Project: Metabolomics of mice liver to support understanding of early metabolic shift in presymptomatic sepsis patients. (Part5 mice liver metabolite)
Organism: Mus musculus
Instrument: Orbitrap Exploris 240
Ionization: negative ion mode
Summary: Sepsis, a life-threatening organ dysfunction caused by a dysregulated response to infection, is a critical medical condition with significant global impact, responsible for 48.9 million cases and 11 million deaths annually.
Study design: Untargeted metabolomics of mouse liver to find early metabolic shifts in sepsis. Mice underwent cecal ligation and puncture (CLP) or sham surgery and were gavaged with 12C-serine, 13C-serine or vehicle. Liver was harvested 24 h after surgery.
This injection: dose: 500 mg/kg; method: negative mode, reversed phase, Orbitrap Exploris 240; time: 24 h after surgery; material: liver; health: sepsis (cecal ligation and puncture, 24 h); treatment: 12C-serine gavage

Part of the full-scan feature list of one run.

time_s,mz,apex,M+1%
566,471.115,1.2e5,-
566,219.951,1.1e5,-
566,539.102,1.0e5,-
566,241.914,8.1e4,-
566,505.172,7.9e4,-
566,83.931,6.2e4,-
566,675.078,5.8e4,-
566,175.962,4.8e4,-
566,171.947,4.4e4,-
566,464.164,3.9e4,-
566,455.142,3.7e4,-
566,564.198,3.6e4,-
566,125.870,3.3e4,-
566,611.718,3.2e4,-
566,199.894,3.2e4,-
566,335.881,3.1e4,-
566,285.853,3.1e4,-
566,466.796,2.9e4,-
566,231.924,2.9e4,-
566,209.928,2.8e4,-
567,410.162,9.8e4,-
567,502.224,7.7e4,-
567,607.090,6.2e4,-
567,515.201,4.8e4,-
567,350.858,3.8e4,-
567,84.991,3.4e4,-
567,784.055,3.3e4,-
567,147.935,2.9e4,-
567,541.102,2.8e4,-
567,89.941,4.7e4,-
567,256.867,4.2e4,-
567,147.939,3.4e4,-
567,211.911,3.3e4,-
568,666.060,7.5e4,-
568,517.779,3.4e4,-
568,209.919,3.1e4,-
569,288.936,3.5e4,-
569,624.757,3.5e4,-
569,550.799,3.5e4,-
570,309.174,3.9e4,-
570,188.888,3.4e4,-
571,138.899,3.9e4,-
571,86.947,3.5e4,-
571,644.850,3.1e4,-
571,221.842,3.1e4,-
571,539.825,3.1e4,-
571,177.952,3.1e4,-
571,130.984,3.0e4,-
571,217.872,3.0e4,-
571,339.807,6.5e4,-
571,257.920,4.1e4,-
571,256.921,2.9e4,-
571,337.876,2.8e4,-
571,261.864,2.8e4,-
571,119.033,2.8e4,-
572,617.358,1.5e5,31
572,212.921,5.3e4,-
572,238.858,4.6e4,-
572,576.862,4.3e4,-
572,372.901,3.4e4,-
573,476.831,5.7e4,-
573,527.808,3.7e4,-
573,350.858,3.4e4,-
573,324.908,2.9e4,-
573,657.749,5.1e4,-
573,181.907,4.1e4,-
573,325.907,3.9e4,-
573,146.884,3.9e4,-
573,530.792,3.8e4,-
573,216.871,3.7e4,-
573,100.953,3.6e4,-
573,667.061,3.3e4,-
573,244.884,3.0e4,-
574,462.878,8.9e4,-
574,327.906,4.4e4,-
574,483.792,3.4e4,-
574,598.779,3.3e4,-
575,661.384,9.0e4,-
575,262.858,4.1e4,-
575,744.785,3.1e4,-
575,217.859,3.0e4,-
575,418.846,2.8e4,-
575,219.951,1.2e5,-
575,223.901,1.1e5,-
575,582.881,3.7e4,-
575,675.077,3.0e4,-
576,102.934,8.8e4,-
576,410.162,5.0e4,-
576,678.797,3.0e4,-
577,705.411,7.3e4,-
577,204.018,4.7e4,-
577,187.098,3.9e4,-
577,271.874,3.8e4,-
577,206.966,3.3e4,-
577,274.960,3.1e4,-
577,214.880,3.1e4,-
577,591.763,3.0e4,-
577,294.880,4.2e4,-
577,178.904,3.7e4,-
577,333.865,3.2e4,-
